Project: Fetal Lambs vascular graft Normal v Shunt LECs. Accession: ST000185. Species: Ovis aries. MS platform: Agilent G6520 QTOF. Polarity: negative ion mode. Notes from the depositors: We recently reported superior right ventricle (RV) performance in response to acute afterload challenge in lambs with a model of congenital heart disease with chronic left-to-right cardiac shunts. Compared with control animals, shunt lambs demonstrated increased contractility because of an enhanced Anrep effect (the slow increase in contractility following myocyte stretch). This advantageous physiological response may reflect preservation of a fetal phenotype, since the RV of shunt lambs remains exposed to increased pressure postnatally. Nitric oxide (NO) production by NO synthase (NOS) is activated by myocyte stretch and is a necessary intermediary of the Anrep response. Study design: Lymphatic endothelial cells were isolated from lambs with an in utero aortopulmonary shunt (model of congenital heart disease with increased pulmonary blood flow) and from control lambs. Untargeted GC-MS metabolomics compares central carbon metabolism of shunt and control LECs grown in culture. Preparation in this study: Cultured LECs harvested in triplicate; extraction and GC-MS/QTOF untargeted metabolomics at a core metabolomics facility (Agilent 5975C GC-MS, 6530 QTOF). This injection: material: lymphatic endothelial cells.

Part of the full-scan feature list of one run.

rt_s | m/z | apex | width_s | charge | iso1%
327 | 468.896 | 8.2e2 | 18 | - | -
328 | 319.229 | 1.4e3 | 87 | - | -
328 | 323.010 | 1.3e3 | 36 | - | -
328 | 262.930 | 8.3e2 | 36 | - | -
329 | 297.182 | 1.8e3 | 26 | 1 | 24
329 | 280.991 | 1.4e3 | 17 | - | -
329 | 297.240 | 1.1e3 | 12 | - | -
329 | 406.865 | 1.1e3 | 31 | - | -
329 | 402.971 | 8.7e2 | 21 | - | -
330 | 188.939 | 1.3e3 | 45 | - | -
330 | 396.218 | 8.8e2 | 34 | - | -
331 | 203.020 | 1.5e3 | 7 | - | -
331 | 247.055 | 1.3e3 | 9 | - | -
331 | 365.019 | 1.1e3 | 55 | - | -
331 | 330.980 | 1.1e3 | 37 | - | -
331 | 218.928 | 9.9e2 | 17 | - | -
333 | 280.236 | 1.5e3 | 66 | - | -
333 | 249.150 | 9.8e2 | 13 | - | -
333 | 361.009 | 9.6e2 | 6 | - | -
333 | 420.870 | 8.4e2 | 14 | - | -
336 | 174.959 | 1.0e3 | 10 | - | -
336 | 165.003 | 9.8e2 | 7 | - | -
337 | 184.960 | 1.1e3 | 59 | - | -
337 | 173.957 | 8.4e2 | 43 | - | -
338 | 177.041 | 1.2e3 | 43 | - | -
339 | 438.855 | 1.2e3 | 19 | - | -
339 | 258.920 | 8.4e2 | 7 | - | -
340 | 304.987 | 1.7e3 | 33 | - | -
340 | 470.878 | 8.7e2 | 9 | - | -
341 | 185.153 | 1.2e3 | 74 | - | -
341 | 424.845 | 9.7e2 | 8 | - | -
341 | 176.990 | 8.8e2 | 9 | - | -
341 | 286.969 | 8.7e2 | 23 | - | -
342 | 1040.038 | 1.3e3 | 257 | 1 | 34
342 | 445.195 | 1.0e3 | 7 | - | -
343 | 280.982 | 1.1e3 | 11 | - | -
343 | 156.949 | 1.1e3 | 11 | - | -
343 | 164.998 | 1.0e3 | 9 | - | -
343 | 269.243 | 9.3e2 | 27 | - | -
344 | 422.842 | 1.3e3 | 19 | - | -
344 | 170.833 | 9.2e2 | 19 | - | -
344 | 426.837 | 8.2e2 | 47 | - | -
345 | 297.241 | 9.5e2 | 16 | - | -
346 | 202.989 | 1.7e3 | 8 | - | -
346 | 247.055 | 1.3e3 | 10 | - | -
346 | 194.989 | 1.1e3 | 7 | - | -
347 | 293.182 | 1.6e3 | 49 | - | -
347 | 780.034 | 9.0e2 | 18 | - | -
348 | 247.051 | 1.3e3 | 11 | - | -
348 | 138.941 | 8.6e2 | 31 | - | -
349 | 420.867 | 8.6e2 | 10 | - | -
350 | 138.019 | 1.7e3 | 34 | - | -
350 | 194.937 | 1.3e3 | 6 | - | -
350 | 180.995 | 1.2e3 | 39 | - | -
350 | 293.185 | 1.2e3 | 13 | - | -
350 | 209.004 | 1.0e3 | 67 | - | -
351 | 311.171 | 1.8e3 | 20 | - | -
351 | 295.229 | 8.9e2 | 24 | - | -
351 | 388.817 | 8.8e2 | 24 | - | -
352 | 396.840 | 8.5e2 | 24 | - | -
352 | 222.024 | 8.3e2 | 10 | - | -
353 | 174.955 | 9.4e2 | 13 | - | -
353 | 317.207 | 8.5e2 | 11 | - | -
354 | 445.187 | 1.3e3 | 12 | - | -
354 | 202.033 | 1.1e3 | 10 | - | -
354 | 422.850 | 9.7e2 | 6 | - | -
354 | 256.901 | 9.6e2 | 24 | - | -
354 | 414.819 | 9.5e2 | 11 | - | -
355 | 165.001 | 9.9e2 | 9 | - | -
356 | 408.859 | 1.3e3 | 24 | - | -
356 | 130.990 | 1.2e3 | 6 | - | -
357 | 305.217 | 1.7e3 | 59 | - | -
357 | 194.988 | 9.8e2 | 21 | - | -
358 | 194.890 | 1.3e3 | 7 | - | -
358 | 438.859 | 1.0e3 | 23 | - | -
358 | 269.247 | 9.5e2 | 17 | - | -
358 | 297.246 | 8.7e2 | 14 | - | -
360 | 295.226 | 9.6e2 | 13 | - | -
361 | 408.861 | 1.5e3 | 54 | - | -
361 | 158.918 | 1.1e3 | 72 | - | -
363 | 249.974 | 1.4e3 | 7 | - | -
363 | 271.169 | 1.1e3 | 32 | - | -
363 | 184.962 | 1.0e3 | 36 | - | -
364 | 252.901 | 1.2e3 | 7 | - | -
365 | 249.152 | 9.6e2 | 9 | - | -
365 | 155.947 | 9.1e2 | 28 | - | -
366 | 434.872 | 1.0e3 | 15 | - | -
366 | 396.214 | 9.0e2 | 6 | - | -
366 | 269.243 | 8.8e2 | 8 | - | -
366 | 189.002 | 8.3e2 | 25 | - | -
367 | 208.072 | 1.1e3 | 10 | - | -
367 | 406.860 | 9.4e2 | 18 | - | -
367 | 301.214 | 8.3e2 | 48 | - | -
368 | 230.984 | 1.5e3 | 53 | - | -
368 | 445.187 | 1.3e3 | 17 | - | -
370 | 186.965 | 1.2e3 | 10 | - | -
370 | 168.836 | 9.3e2 | 54 | - | -
371 | 412.833 | 1.2e3 | 7 | - | -
371 | 436.855 | 1.1e3 | 9 | - | -
371 | 424.840 | 1.0e3 | 28 | - | -
372 | 247.058 | 1.4e3 | 16 | - | -
372 | 184.961 | 1.1e3 | 51 | - | -
372 | 293.190 | 9.1e2 | 9 | - | -
372 | 445.211 | 8.6e2 | 14 | - | -
373 | 1008.026 | 1.1e3 | 75 | - | -
373 | 484.930 | 9.5e2 | 13 | - | -
373 | 448.880 | 9.2e2 | 23 | - | -
373 | 780.026 | 8.9e2 | 93 | - | -
373 | 365.014 | 8.8e2 | 5 | - | -
373 | 1042.034 | 8.5e2 | 122 | - | -
374 | 208.070 | 1.4e3 | 21 | - | -
375 | 855.984 | 8.8e2 | 18 | - | -
376 | 165.002 | 1.1e3 | 18 | - | -
376 | 352.849 | 1.0e3 | 17 | - | -
376 | 156.951 | 9.4e2 | 19 | - | -
377 | 249.147 | 1.1e3 | 9 | - | -
377 | 422.849 | 1.0e3 | 16 | - | -
378 | 293.184 | 1.2e3 | 7 | - | -
378 | 323.012 | 1.1e3 | 7 | - | -
379 | 174.954 | 1.0e3 | 8 | - | -
380 | 188.943 | 1.2e3 | 13 | - | -
380 | 297.242 | 1.0e3 | 11 | - | -
380 | 402.980 | 9.7e2 | 13 | - | -
380 | 412.838 | 9.5e2 | 7 | - | -
380 | 396.214 | 9.4e2 | 15 | - | -
380 | 315.252 | 8.3e2 | 15 | - | -
381 | 968.995 | 1.3e3 | 26 | - | -
382 | 807.989 | 1.2e3 | 279 | - | -
382 | 342.964 | 9.6e2 | 14 | - | -
382 | 361.006 | 8.8e2 | 16 | - | -
383 | 121.033 | 1.6e3 | 35 | - | -
383 | 241.215 | 1.5e3 | 36 | - | -
383 | 186.967 | 1.0e3 | 8 | - | -
385 | 256.897 | 1.0e3 | 96 | - | -
385 | 396.841 | 9.2e2 | 29 | - | -
385 | 295.226 | 8.9e2 | 8 | - | -
385 | 486.943 | 8.5e2 | 6 | - | -
386 | 203.017 | 1.4e3 | 13 | - | -
386 | 867.004 | 1.2e3 | 81 | - | -
386 | 177.040 | 1.2e3 | 19 | - | -
386 | 135.032 | 1.1e3 | 42 | - | -
387 | 280.234 | 1.4e3 | 23 | - | -
387 | 436.863 | 1.3e3 | 94 | - | -
388 | 249.976 | 1.5e3 | 14 | - | -
388 | 247.057 | 1.2e3 | 9 | - | -
389 | 482.946 | 8.4e2 | 11 | - | -
390 | 303.986 | 8.7e2 | 12 | - | -
390 | 429.243 | 8.5e2 | 22 | - | -
391 | 194.935 | 1.5e3 | 27 | - | -
391 | 194.888 | 1.4e3 | 22 | - | -
391 | 420.870 | 8.4e2 | 17 | - | -
392 | 412.844 | 1.2e3 | 29 | - | -
392 | 241.971 | 9.7e2 | 22 | - | -
392 | 156.955 | 9.1e2 | 28 | - | -
393 | 249.151 | 8.7e2 | 8 | - | -
394 | 188.938 | 1.2e3 | 11 | - | -
394 | 172.830 | 8.9e2 | 123 | - | -
394 | 297.245 | 8.6e2 | 8 | - | -
395 | 254.901 | 1.6e3 | 70 | - | -
395 | 285.102 | 1.4e3 | 16 | - | -
396 | 203.019 | 1.5e3 | 15 | - | -
397 | 252.903 | 1.2e3 | 117 | - | -
397 | 288.970 | 9.1e2 | 7 | - | -
397 | 134.977 | 8.8e2 | 41 | - | -
397 | 402.977 | 8.7e2 | 29 | - | -
398 | 256.895 | 1.0e3 | 17 | - | -
398 | 181.001 | 1.0e3 | 37 | - | -
398 | 158.919 | 8.3e2 | 38 | - | -
399 | 173.959 | 1.0e3 | 53 | - | -
399 | 235.179 | 1.0e3 | 13 | - | -
399 | 222.030 | 8.8e2 | 13 | - | -
399 | 256.902 | 8.7e2 | 17 | - | -
399 | 352.849 | 8.4e2 | 9 | - | -
400 | 247.054 | 1.6e3 | 52 | - | -
400 | 121.031 | 1.3e3 | 12 | - | -
400 | 293.185 | 1.1e3 | 42 | - | -
400 | 295.229 | 1.0e3 | 21 | - | -
400 | 285.040 | 1.0e3 | 15 | - | -
400 | 342.965 | 9.9e2 | 6 | - | -
400 | 241.974 | 9.0e2 | 20 | - | -
400 | 486.947 | 8.9e2 | 21 | - | -
401 | 196.876 | 1.2e3 | 19 | - | -
401 | 230.985 | 1.0e3 | 6 | - | -
401 | 365.014 | 8.9e2 | 7 | - | -
401 | 176.933 | 8.8e2 | 9 | - | -
402 | 486.938 | 1.0e3 | 22 | - | -
402 | 330.976 | 9.1e2 | 24 | - | -
402 | 321.213 | 8.7e2 | 34 | - | -
403 | 280.983 | 1.2e3 | 18 | - | -
403 | 984.997 | 1.2e3 | 45 | - | -
403 | 160.916 | 8.4e2 | 94 | - | -
404 | 218.925 | 1.3e3 | 56 | - | -
404 | 969.005 | 1.2e3 | 77 | - | -
404 | 243.970 | 1.2e3 | 16 | - | -
404 | 209.005 | 1.0e3 | 28 | - | -
404 | 342.959 | 9.3e2 | 11 | - | -
404 | 202.033 | 9.3e2 | 9 | - | -
405 | 158.128 | 8.7e2 | 14 | - | -
406 | 249.974 | 1.2e3 | 24 | - | -
406 | 263.993 | 1.1e3 | 15 | - | -
406 | 258.917 | 9.5e2 | 40 | - | -
406 | 194.986 | 8.6e2 | 14 | - | -
407 | 412.847 | 1.3e3 | 15 | - | -
407 | 188.942 | 1.3e3 | 19 | - | -
407 | 445.188 | 1.1e3 | 7 | - | -
407 | 484.942 | 9.0e2 | 32 | - | -
407 | 189.000 | 8.8e2 | 10 | - | -
407 | 256.899 | 8.4e2 | 6 | - | -
408 | 410.854 | 1.5e3 | 80 | - | -
408 | 1008.031 | 1.1e3 | 13 | - | -
409 | 304.985 | 1.6e3 | 9 | - | -
409 | 220.926 | 9.1e2 | 11 | - | -
409 | 727.996 | 8.4e2 | 21 | - | -
410 | 174.955 | 1.2e3 | 36 | - | -
410 | 235.181 | 1.1e3 | 38 | - | -
410 | 424.841 | 1.1e3 | 47 | - | -
410 | 249.153 | 1.1e3 | 15 | - | -
410 | 138.020 | 9.9e2 | 67 | - | -
410 | 414.820 | 8.9e2 | 14 | - | -
410 | 250.019 | 8.6e2 | 6 | - | -
410 | 185.153 | 8.4e2 | 15 | - | -
410 | 271.085 | 8.3e2 | 46 | - | -
411 | 323.009 | 1.4e3 | 8 | - | -
411 | 365.020 | 1.1e3 | 9 | - | -
411 | 213.183 | 9.7e2 | 44 | - | -
412 | 247.053 | 1.3e3 | 5 | - | -
414 | 269.246 | 1.3e3 | 84 | - | -
414 | 807.987 | 9.7e2 | 11 | - | -
414 | 209.005 | 8.8e2 | 9 | - | -
414 | 386.819 | 8.3e2 | 14 | - | -
415 | 202.987 | 1.8e3 | 15 | - | -
415 | 257.153 | 1.6e3 | 42 | - | -
415 | 208.073 | 1.0e3 | 8 | - | -
415 | 352.851 | 1.0e3 | 49 | - | -
415 | 335.222 | 1.0e3 | 80 | - | -
415 | 1032.981 | 8.9e2 | 63 | - | -
415 | 1176.234 | 8.6e2 | 225 | - | -
416 | 291.198 | 1.5e3 | 50 | - | -
416 | 230.984 | 1.1e3 | 9 | - | -
416 | 422.854 | 9.7e2 | 12 | - | -
417 | 156.950 | 1.3e3 | 13 | - | -
417 | 173.958 | 9.3e2 | 28 | - | -
417 | 253.024 | 9.1e2 | 26 | - | -
417 | 241.972 | 8.7e2 | 18 | - | -
417 | 482.941 | 8.7e2 | 12 | - | -
418 | 365.017 | 9.9e2 | 14 | - | -
418 | 470.899 | 9.2e2 | 7 | - | -
418 | 443.254 | 8.8e2 | 17 | - | -
419 | 192.883 | 1.8e3 | 71 | - | -
419 | 969.002 | 1.4e3 | 120 | - | -
419 | 220.922 | 1.1e3 | 26 | - | -
420 | 188.939 | 1.3e3 | 22 | - | -
420 | 286.975 | 1.2e3 | 72 | - | -
420 | 210.925 | 9.8e2 | 23 | - | -
420 | 204.909 | 8.5e2 | 5 | - | -
420 | 363.012 | 8.4e2 | 9 | - | -
421 | 216.925 | 1.7e3 | 107 | - | -
421 | 412.843 | 1.2e3 | 9 | - | -
421 | 498.878 | 8.2e2 | 52 | - | -
422 | 984.994 | 1.4e3 | 96 | - | -
422 | 361.010 | 1.1e3 | 15 | - | -
422 | 176.930 | 9.8e2 | 17 | - | -
423 | 243.968 | 1.4e3 | 127 | - | -
423 | 98.952 | 1.2e3 | 80 | - | -
423 | 161.003 | 1.1e3 | 45 | - | -
423 | 277.202 | 1.1e3 | 5 | - | -
423 | 496.884 | 8.8e2 | 4 | - | -
423 | 208.934 | 8.7e2 | 43 | - | -
424 | 276.945 | 1.8e3 | 7 | - | -
424 | 706.994 | 1.6e3 | 273 | - | -
424 | 227.128 | 9.6e2 | 33 | - | -
424 | 176.987 | 8.5e2 | 22 | - | -
425 | 156.956 | 8.8e2 | 9 | - | -
426 | 408.861 | 1.5e3 | 25 | - | -
426 | 280.984 | 1.2e3 | 13 | - | -
426 | 165.004 | 1.1e3 | 17 | - | -
426 | 482.929 | 8.4e2 | 9 | - | -
427 | 410.853 | 1.5e3 | 14 | - | -
427 | 438.856 | 1.4e3 | 128 | - | -
427 | 256.898 | 1.1e3 | 17 | - | -
427 | 258.923 | 8.2e2 | 10 | - | -
428 | 303.991 | 9.0e2 | 12 | - | -
428 | 414.823 | 8.6e2 | 8 | - | -
428 | 460.908 | 8.4e2 | 6 | - | -
429 | 230.988 | 1.2e3 | 15 | - | -
429 | 241.971 | 9.4e2 | 15 | - | -
430 | 410.855 | 1.7e3 | 53 | - | -
430 | 293.190 | 1.2e3 | 6 | - | -
430 | 188.944 | 9.8e2 | 7 | - | -
430 | 470.900 | 8.3e2 | 11 | - | -
431 | 182.965 | 1.7e3 | 22 | - | -
431 | 158.918 | 9.6e2 | 93 | - | -
432 | 997.019 | 1.8e3 | 13 | - | -
432 | 222.027 | 1.0e3 | 50 | - | -
433 | 319.229 | 1.7e3 | 56 | - | -
433 | 203.000 | 1.7e3 | 8 | - | -
433 | 218.927 | 1.3e3 | 16 | - | -
434 | 161.001 | 9.8e2 | 10 | - | -
434 | 169.085 | 8.3e2 | 17 | - | -
435 | 855.978 | 1.0e3 | 114 | - | -
435 | 177.038 | 1.0e3 | 10 | - | -
435 | 134.875 | 1.0e3 | 16 | - | -
435 | 432.904 | 8.8e2 | 56 | - | -
436 | 208.070 | 1.8e3 | 58 | - | -
436 | 171.102 | 1.4e3 | 18 | - | -
436 | 202.029 | 1.3e3 | 44 | - | -
436 | 170.832 | 1.1e3 | 83 | - | -
436 | 263.990 | 1.1e3 | 11 | - | -
436 | 412.839 | 1.1e3 | 14 | - | -
436 | 434.881 | 1.0e3 | 44 | - | -
436 | 253.029 | 8.9e2 | 15 | - | -
436 | 226.954 | 8.5e2 | 48 | - | -
436 | 303.991 | 8.4e2 | 16 | - | -
437 | 280.982 | 1.3e3 | 8 | - | -
437 | 297.247 | 1.1e3 | 24 | - | -
438 | 194.888 | 1.6e3 | 15 | - | -
438 | 486.940 | 1.1e3 | 32 | - | -
438 | 163.014 | 8.7e2 | 15 | - | -
438 | 482.939 | 8.5e2 | 11 | - | -
439 | 867.005 | 1.2e3 | 108 | - | -
439 | 133.992 | 1.1e3 | 13 | - | -
439 | 297.154 | 8.3e2 | 16 | - | -
440 | 196.880 | 1.1e3 | 9 | - | -
440 | 1032.982 | 8.8e2 | 138 | - | -
440 | 264.929 | 8.7e2 | 17 | - | -
441 | 293.186 | 1.2e3 | 16 | - | -
441 | 277.195 | 1.1e3 | 8 | - | -
441 | 330.980 | 9.7e2 | 32 | - | -
442 | 232.926 | 1.4e3 | 7 | - | -
442 | 230.987 | 1.4e3 | 5 | - | -
442 | 363.004 | 1.0e3 | 8 | - | -
442 | 301.212 | 9.5e2 | 19 | - | -
443 | 189.003 | 1.0e3 | 56 | - | -
444 | 249.975 | 1.2e3 | 40 | - | -
444 | 336.900 | 1.0e3 | 6 | - | -
444 | 691.971 | 9.8e2 | 8 | - | -
444 | 484.942 | 9.8e2 | 18 | - | -
444 | 249.152 | 9.2e2 | 20 | - | -
444 | 253.025 | 9.0e2 | 13 | - | -
444 | 173.960 | 8.8e2 | 35 | - | -
444 | 174.960 | 8.7e2 | 13 | - | -
444 | 285.038 | 8.6e2 | 15 | - | -
445 | 994.030 | 1.1e3 | 141 | - | -
445 | 470.908 | 8.4e2 | 9 | - | -
446 | 295.227 | 1.2e3 | 58 | - | -
446 | 280.989 | 1.1e3 | 7 | - | -
446 | 420.869 | 1.0e3 | 10 | - | -
447 | 422.843 | 9.7e2 | 22 | - | -
447 | 321.210 | 8.8e2 | 10 | - | -
448 | 241.216 | 1.4e3 | 131 | - | -
448 | 218.927 | 1.3e3 | 9 | - | -
448 | 402.975 | 9.7e2 | 13 | - | -
448 | 262.931 | 8.3e2 | 11 | - | -
449 | 285.101 | 1.6e3 | 44 | - | -
450 | 436.861 | 1.5e3 | 20 | - | -
450 | 406.865 | 9.8e2 | 45 | - | -
450 | 363.012 | 9.8e2 | 9 | - | -
450 | 418.883 | 8.3e2 | 14 | - | -
450 | 472.907 | 8.2e2 | 5 | - | -
451 | 254.900 | 1.6e3 | 128 | - | -
451 | 187.097 | 1.0e3 | 18 | - | -
451 | 727.993 | 8.8e2 | 27 | - | -
451 | 466.889 | 8.4e2 | 48 | - | -
452 | 218.923 | 1.5e3 | 46 | - | -
452 | 280.238 | 1.4e3 | 16 | - | -
452 | 270.206 | 9.8e2 | 11 | - | -
453 | 882.997 | 1.4e3 | 87 | 1 | 31
453 | 165.000 | 1.3e3 | 33 | - | -
453 | 339.199 | 1.2e3 | 150 | - | -
453 | 297.150 | 1.1e3 | 38 | - | -
453 | 223.023 | 9.7e2 | 39 | - | -
453 | 235.179 | 9.6e2 | 12 | - | -
454 | 958.972 | 1.8e3 | 274 | - | -
454 | 276.948 | 1.7e3 | 157 | - | -
454 | 319.231 | 1.5e3 | 66 | - | -
454 | 177.041 | 1.3e3 | 62 | - | -
454 | 194.936 | 1.2e3 | 6 | - | -
454 | 1016.989 | 1.1e3 | 216 | - | -
454 | 420.875 | 1.0e3 | 7 | - | -
454 | 297.239 | 8.9e2 | 6 | - | -
454 | 1006.025 | 8.2e2 | 58 | - | -
455 | 278.943 | 1.3e3 | 28 | - | -
456 | 1008.027 | 1.1e3 | 106 | - | -
456 | 176.927 | 9.7e2 | 34 | - | -
457 | 225.110 | 1.7e3 | 12 | - | -
457 | 203.005 | 1.4e3 | 12 | - | -
457 | 156.951 | 1.0e3 | 26 | - | -
457 | 414.823 | 9.0e2 | 17 | - | -
458 | 225.113 | 1.4e3 | 12 | - | -
458 | 180.999 | 1.2e3 | 34 | - | -
458 | 230.988 | 1.2e3 | 6 | - | -
458 | 161.005 | 1.1e3 | 69 | - | -
458 | 185.153 | 1.1e3 | 37 | - | -
458 | 422.843 | 9.4e2 | 8 | - | -
459 | 230.984 | 1.5e3 | 34 | - | -
459 | 807.990 | 1.1e3 | 50 | - | -
459 | 223.027 | 9.7e2 | 6 | - | -
460 | 247.059 | 1.7e3 | 65 | - | -
460 | 544.963 | 1.2e3 | 131 | - | -
460 | 188.944 | 1.1e3 | 12 | - | -
